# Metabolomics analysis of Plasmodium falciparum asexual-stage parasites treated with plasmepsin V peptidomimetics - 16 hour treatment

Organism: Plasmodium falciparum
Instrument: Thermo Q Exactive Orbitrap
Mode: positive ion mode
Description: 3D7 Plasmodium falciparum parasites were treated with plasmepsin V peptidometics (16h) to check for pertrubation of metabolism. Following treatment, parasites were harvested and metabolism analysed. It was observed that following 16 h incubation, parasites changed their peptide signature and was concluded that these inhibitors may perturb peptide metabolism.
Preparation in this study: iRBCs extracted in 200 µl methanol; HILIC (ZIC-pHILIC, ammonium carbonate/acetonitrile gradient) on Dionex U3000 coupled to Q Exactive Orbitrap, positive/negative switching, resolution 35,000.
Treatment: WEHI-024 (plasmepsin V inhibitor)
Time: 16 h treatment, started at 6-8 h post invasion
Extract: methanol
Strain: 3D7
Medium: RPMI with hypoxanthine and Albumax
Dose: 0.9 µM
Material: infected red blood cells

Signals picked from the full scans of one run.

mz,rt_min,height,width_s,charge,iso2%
274.934,7.70,2.4e5,103,-,-
787.667,7.70,1.8e5,23,-,-
330.692,7.70,1.2e5,6,-,-
817.704,7.70,1.1e5,5,-,-
843.726,7.70,6.7e4,9,-,-
669.936,7.71,1.5e5,8,2,-
501.163,7.73,6.8e4,5,-,-
760.582,7.74,2.0e5,20,1,-
788.671,7.74,7.9e4,23,-,-
786.596,7.74,7.5e4,10,-,-
244.154,7.74,6.2e4,7,-,-
88.076,7.74,5.8e4,5,-,-
656.426,7.74,5.5e4,6,-,-
170.092,7.74,4.1e4,5,-,-
946.792,7.76,8.9e4,58,-,-
466.843,7.76,6.9e4,8,-,-
614.809,7.76,5.7e4,5,-,-
424.863,7.77,1.8e5,110,-,-
358.892,7.77,1.5e5,94,-,-
304.300,7.77,1.4e5,23,-,-
508.846,7.77,1.1e5,87,-,-
190.144,7.77,5.7e4,7,-,-
216.087,7.77,3.6e4,9,-,-
455.159,7.79,9.5e4,9,-,-
124.039,7.79,8.5e4,9,-,-
612.836,7.79,8.3e4,14,-,-
717.330,7.79,4.7e4,17,2,-
269.161,7.81,7.9e4,15,-,-
784.580,7.81,5.4e4,5,-,-
435.855,7.81,4.3e4,31,-,-
195.102,7.82,1.9e5,137,-,-
223.096,7.82,1.7e5,144,-,-
161.096,7.82,1.1e5,14,-,-
405.198,7.82,9.8e4,33,1,-
228.083,7.82,7.3e4,5,-,-
130.966,7.82,7.0e4,22,-,-
251.164,7.82,6.6e4,7,-,-
539.847,7.82,6.1e4,9,-,-
185.042,7.82,5.5e4,4,-,-
1041.764,7.82,4.7e4,14,-,-
340.179,7.82,4.5e4,9,-,-
841.713,7.82,4.3e4,10,-,-
295.165,7.82,4.1e4,12,-,-
517.865,7.82,3.7e4,23,-,-
104.070,7.84,5.3e4,14,-,-
128.963,7.84,5.2e4,9,-,-
305.303,7.84,4.5e4,7,-,-
166.975,7.84,4.3e4,8,-,-
499.828,7.84,4.2e4,5,-,-
548.865,7.85,3.0e5,111,-,-
442.901,7.85,1.5e5,104,-,-
393.165,7.85,6.7e4,9,-,-
189.123,7.85,3.4e4,15,-,-
193.143,7.85,3.3e4,10,-,-
694.847,7.87,2.0e5,105,-,-
152.070,7.87,1.8e5,10,-,-
654.828,7.87,1.6e5,120,-,-
1105.737,7.87,6.1e4,9,-,-
239.089,7.87,5.2e4,9,-,-
636.792,7.87,4.3e4,8,-,-
723.473,7.87,4.1e4,16,-,-
453.224,7.88,9.5e4,7,-,-
128.936,7.88,8.8e4,4,-,-
382.178,7.88,8.7e4,9,-,-
340.326,7.88,7.8e4,7,-,-
134.060,7.88,7.7e4,9,-,-
199.169,7.88,6.1e4,9,-,-
128.968,7.88,5.9e4,8,-,-
227.212,7.88,5.6e4,7,-,-
832.310,7.88,4.5e4,11,-,-
233.059,7.88,4.2e4,11,-,-
702.408,7.88,3.9e4,8,-,-
212.128,7.88,3.8e4,9,-,-
319.904,7.88,3.8e4,51,-,-
235.074,7.90,1.7e5,15,-,-
179.107,7.90,1.4e5,22,-,-
227.137,7.90,7.3e4,9,-,-
788.610,7.90,7.1e4,24,-,-
327.008,7.90,6.6e4,23,-,-
194.084,7.90,6.0e4,12,-,-
218.046,7.90,5.1e4,9,-,-
340.340,7.90,4.9e4,9,-,-
317.172,7.90,4.5e4,12,-,-
495.883,7.90,4.1e4,11,-,-
268.190,7.92,1.5e5,23,-,-
158.154,7.92,4.4e4,6,-,-
142.086,7.92,4.1e4,7,-,-
1262.712,7.92,3.8e4,14,-,-
778.828,7.93,1.6e5,128,-,-
1030.775,7.93,9.8e4,91,-,-
150.055,7.95,1.1e5,10,-,-
990.755,7.95,9.8e4,10,-,-
340.189,7.95,9.5e4,9,-,-
196.105,7.95,4.3e4,7,-,-
782.773,7.95,4.1e4,5,-,-
239.127,7.95,3.6e4,17,-,-
453.235,7.96,6.0e4,9,-,-
759.568,7.96,4.5e4,7,-,-
148.039,7.96,3.9e4,14,-,-
734.566,7.96,3.9e4,15,-,-
